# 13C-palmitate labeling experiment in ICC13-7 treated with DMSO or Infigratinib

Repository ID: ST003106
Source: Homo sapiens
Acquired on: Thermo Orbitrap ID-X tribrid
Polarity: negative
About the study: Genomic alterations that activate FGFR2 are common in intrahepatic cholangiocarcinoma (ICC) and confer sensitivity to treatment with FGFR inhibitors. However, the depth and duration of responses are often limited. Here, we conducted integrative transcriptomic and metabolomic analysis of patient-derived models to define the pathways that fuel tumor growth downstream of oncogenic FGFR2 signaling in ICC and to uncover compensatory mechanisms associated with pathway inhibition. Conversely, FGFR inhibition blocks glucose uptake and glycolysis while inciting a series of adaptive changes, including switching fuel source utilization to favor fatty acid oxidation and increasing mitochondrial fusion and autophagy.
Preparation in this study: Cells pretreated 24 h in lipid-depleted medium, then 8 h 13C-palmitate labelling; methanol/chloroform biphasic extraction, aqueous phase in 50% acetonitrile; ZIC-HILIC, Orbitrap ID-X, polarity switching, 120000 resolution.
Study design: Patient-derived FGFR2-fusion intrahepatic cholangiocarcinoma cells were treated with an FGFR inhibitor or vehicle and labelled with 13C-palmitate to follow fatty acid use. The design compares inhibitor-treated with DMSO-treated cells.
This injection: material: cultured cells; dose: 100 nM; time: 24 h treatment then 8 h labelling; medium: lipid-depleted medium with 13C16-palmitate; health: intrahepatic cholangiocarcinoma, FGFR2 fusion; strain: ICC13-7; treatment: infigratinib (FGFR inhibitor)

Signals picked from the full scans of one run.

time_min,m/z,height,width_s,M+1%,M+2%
20.76,190.944,8.5e4,16,-,-
20.76,515.850,8.1e4,15,-,-
20.77,162.960,9.4e5,5,-,-
20.77,156.955,1.1e5,28,-,-
20.80,161.976,1.1e5,7,0,-
20.81,100.986,4.0e5,5,4,-
20.81,100.002,2.3e5,10,4,-
20.84,165.973,2.8e5,7,-,-
20.84,160.949,2.6e5,10,3,13
20.84,420.877,1.0e5,31,-,-
20.84,311.897,9.2e4,14,-,-
20.85,188.939,3.8e5,10,-,-
20.87,204.913,1.3e6,17,-,-
20.87,116.960,3.2e5,7,-,-
20.87,368.884,8.5e4,24,-,-
20.91,397.864,2.0e5,25,7,-
20.91,386.873,1.0e5,19,-,-
20.93,100.986,1.5e6,5,1,-
20.93,166.958,1.3e6,5,-,-
20.93,100.002,3.6e5,7,-,-
20.93,138.942,2.9e5,12,-,-
20.93,134.973,1.6e5,14,-,-
20.93,160.949,1.2e5,7,12,8
20.95,184.968,8.4e5,5,-,-
20.95,350.870,5.2e5,42,-,-
20.95,178.934,1.9e5,19,-,-
20.95,567.801,8.2e4,25,-,-
20.96,162.960,8.1e5,3,-,-
20.99,116.960,3.9e5,7,-,-
20.99,311.930,3.1e5,14,-,-
20.99,143.991,8.6e4,5,-,-
21.00,160.949,4.2e5,12,0,8
21.00,165.973,4.1e5,9,-,-
21.00,100.002,3.7e5,5,-,-
21.03,416.842,7.3e5,42,-,-
21.03,116.960,4.3e5,14,2,6
21.03,500.824,2.0e5,42,-,-
21.03,363.860,1.6e5,32,-,-
21.03,439.855,1.3e5,44,-,-
21.03,840.698,8.8e4,51,-,-
21.03,190.944,8.1e4,50,-,-
21.04,138.941,1.2e5,9,-,-
21.07,408.855,5.4e5,35,6,-
21.07,178.934,1.8e5,11,-,-
21.07,134.973,1.6e5,9,-,-
21.07,562.798,1.4e5,39,-,-
21.07,372.878,1.3e5,42,-,-
21.08,144.975,1.4e6,5,-,-
21.08,100.002,4.8e5,5,-,-
21.08,165.973,4.3e5,9,-,-
21.08,138.942,3.4e5,5,-,-
21.08,116.959,2.7e5,7,3,1
21.08,161.976,1.8e5,18,-,-
21.10,310.878,8.6e5,42,3,-
21.10,160.949,4.8e5,14,2,6
21.10,116.960,3.9e5,7,2,-
21.10,522.806,2.5e5,46,-,-
21.10,456.834,2.4e5,44,-,-
21.10,628.770,2.3e5,39,13,9
21.10,386.873,1.2e5,20,-,-
21.10,302.891,1.1e5,41,-,-
21.10,432.816,8.8e4,30,-,-
21.10,383.856,8.5e4,21,-,-
21.12,162.960,8.4e5,9,0,-
21.12,144.976,4.2e5,5,-,-
21.12,188.939,3.2e5,11,-,-
21.12,160.950,8.4e4,9,14,32
21.14,204.913,1.5e6,18,-,-
21.14,244.906,1.2e6,39,2,-
21.14,355.873,8.0e5,44,-,-
21.14,116.960,4.3e5,7,-,-
21.14,182.931,4.1e5,28,-,-
21.14,138.942,3.1e5,7,0,-
21.14,288.896,2.3e5,42,-,-
21.14,221.940,1.4e5,27,-,-
21.14,145.979,1.2e5,25,-,-
21.14,344.882,9.5e4,32,-,-
21.14,206.911,9.4e4,44,-,-
21.14,428.864,9.2e4,30,-,-
21.16,166.957,1.4e6,5,-,-
21.16,165.973,3.0e5,7,-,-
21.16,116.959,2.5e5,9,-,-
21.16,175.043,1.7e5,28,-,-
21.18,162.961,2.7e5,5,-,-
21.18,394.860,1.2e5,39,-,-
21.19,162.960,9.0e5,5,-,-
21.19,116.960,1.6e5,7,-,-
21.22,178.934,1.7e5,11,-,-
21.23,144.975,1.4e6,5,8,-
21.23,165.973,5.3e5,5,4,-
21.23,116.960,4.0e5,5,-,-
21.23,138.942,3.0e5,5,-,-
21.23,161.976,2.4e5,9,0,-
21.23,134.973,1.5e5,7,-,-
21.26,76.970,6.6e5,27,-,-
21.26,100.002,6.3e5,9,2,-
21.26,375.869,4.4e5,41,-,-
21.26,182.931,3.0e5,11,-,-
21.26,143.991,2.4e5,11,1,-
21.26,287.912,1.3e5,30,-,-
21.27,162.960,8.9e5,8,0,6
21.27,138.942,1.0e5,9,-,-
21.29,116.960,3.6e5,9,-,-
21.29,162.961,3.2e5,5,0,16
21.29,296.908,8.7e4,120,-,-
21.29,102.990,8.4e4,11,-,-
21.31,188.939,1.3e6,5,-,-
21.31,165.973,4.9e5,5,-,-
21.31,160.949,2.8e5,8,-,-
21.31,138.942,2.2e5,9,-,-
21.31,175.043,1.8e5,8,-,-
21.31,134.973,1.5e5,5,-,-
21.35,116.960,9.2e4,9,-,-
21.37,100.002,6.8e5,11,2,-
21.37,116.960,2.6e5,14,-,-
21.37,134.973,1.6e5,9,-,-
21.37,620.783,9.0e4,39,-,-
21.38,144.975,1.4e6,6,-,-
21.38,143.991,2.2e5,11,-,-
21.41,204.913,6.4e5,9,-,-
21.42,162.960,9.9e5,5,-,-
21.42,165.973,5.8e5,9,-,-
21.42,100.002,1.4e5,8,15,-
21.45,100.002,6.0e5,7,4,-
21.45,377.902,3.7e5,70,-,-
21.45,134.973,1.9e5,16,-,-
21.45,483.866,1.7e5,57,-,-
21.45,160.949,1.5e5,7,-,-
21.46,144.975,1.3e6,5,1,-
21.46,175.043,1.7e5,9,-,-
21.46,138.941,1.1e5,9,-,-
21.48,311.930,6.7e5,66,-,-
21.48,76.970,6.2e5,14,-,-
21.48,161.976,2.8e5,32,-,-
21.48,143.991,2.4e5,16,-,-
21.48,417.894,2.1e5,61,-,-
21.48,420.877,1.9e5,30,-,-
21.48,579.823,9.2e4,48,-,-
21.50,156.955,8.5e4,23,-,-
21.52,184.968,9.8e5,36,3,-
21.52,205.966,9.4e5,47,-,-
21.52,295.907,1.3e5,67,-,-
21.52,409.886,1.1e5,52,-,-
21.52,495.841,1.1e5,38,-,-
21.54,100.002,6.2e5,9,-,-
21.54,165.973,5.8e5,14,-,-
21.56,94.981,1.6e6,36,-,-
21.56,272.922,1.0e6,67,-,-
21.56,271.938,9.4e5,75,-,-
21.56,183.984,1.9e5,23,-,-
21.56,401.370,1.6e5,32,-,-
21.56,356.399,1.3e5,43,-,-
21.56,389.385,1.2e5,27,-,-
21.56,336.403,1.1e5,50,-,-
21.56,537.832,1.1e5,14,-,-
21.56,368.884,8.9e4,36,-,-
21.57,166.958,5.8e5,5,-,-
21.57,134.973,8.0e4,9,-,-
21.60,559.814,1.8e5,57,-,-
21.60,367.895,1.8e5,39,-,-
21.60,353.888,1.7e5,59,-,-
21.60,665.778,1.4e5,48,-,-
21.60,230.936,1.2e5,120,-,-
21.60,355.920,1.2e5,54,-,-
21.60,156.955,1.0e5,7,-,-
21.60,80.012,8.8e4,123,-,-
21.61,144.975,1.5e6,5,-,-
21.61,162.960,1.3e6,5,-,-
21.63,431.868,3.2e5,71,-,-
21.63,462.868,1.4e5,25,-,-
21.65,162.960,9.6e5,3,0,-
21.65,100.002,1.3e5,8,-,-
21.67,546.824,3.3e5,108,-,-
21.67,140.978,3.2e5,48,-,-
21.67,314.900,2.5e5,54,-,-
21.67,156.955,1.0e5,9,-,-
21.67,245.958,9.8e4,27,-,-
21.67,930.688,8.3e4,50,-,-
21.69,165.973,5.0e5,5,-,-
21.69,134.973,1.6e5,9,-,-
21.71,100.002,5.6e5,7,-,-
21.71,451.877,1.0e5,52,-,-
21.72,162.960,1.0e6,5,0,-
21.75,184.968,1.0e6,13,-,-
21.75,76.970,5.4e5,9,-,-
21.75,348.387,3.2e5,57,-,-
21.75,718.760,1.5e5,57,-,-
21.76,165.973,5.5e5,7,-,-
21.76,100.002,2.6e5,9,-,-
21.76,143.991,1.9e5,9,-,-
21.76,134.973,1.8e5,5,-,-
21.79,824.724,3.3e5,61,-,-
21.79,96.988,2.0e5,123,-,-
21.79,311.897,1.4e5,70,-,-
21.79,537.832,1.2e5,30,-,-
21.79,590.814,1.1e5,75,-,-
21.80,162.960,1.0e6,7,-,-
21.80,165.973,2.9e5,5,2,-
21.80,100.002,1.5e5,8,-,-
21.82,612.796,8.3e5,101,-,-
